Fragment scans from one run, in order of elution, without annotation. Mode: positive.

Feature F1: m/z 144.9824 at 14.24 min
MZ	intensity
121.9663	1000
81.0145	389
103.9557	264
62.9295	173
90.0197	145
72.0094	132
144.9823	98
100.1122	87
122.0193	48
60.9582	34

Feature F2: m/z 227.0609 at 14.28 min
MZ	intensity
163.0183	1000
181.0289	404
186.0343	286
145.0073	36
121.0077	35

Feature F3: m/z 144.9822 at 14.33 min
MZ	intensity
121.9662	1000
81.0145	317
103.9556	252
62.9295	173
72.0094	118
90.0197	117
100.1121	113
144.9823	79
122.0191	61
60.9581	33

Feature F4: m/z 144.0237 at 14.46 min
MZ	intensity
79.0181	1000
70.0130	419
88.0233	318
121.0077	151
56.9653	137
139.0183	113
91.0280	110
80.0161	80
120.9649	62
72.0812	50
61.0076	41
82.0224	39
100.0331	36

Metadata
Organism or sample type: Clostridium sp
Acquired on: Q Exactive
Preparation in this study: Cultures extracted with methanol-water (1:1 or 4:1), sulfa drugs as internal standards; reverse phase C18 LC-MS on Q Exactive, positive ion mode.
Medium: PBS 1x enriched with chemical compounds
Material: bacterial culture
Extract: methanol-water 1:1
Setting: anaerobic
Method: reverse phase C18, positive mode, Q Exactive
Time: 120 h
Title: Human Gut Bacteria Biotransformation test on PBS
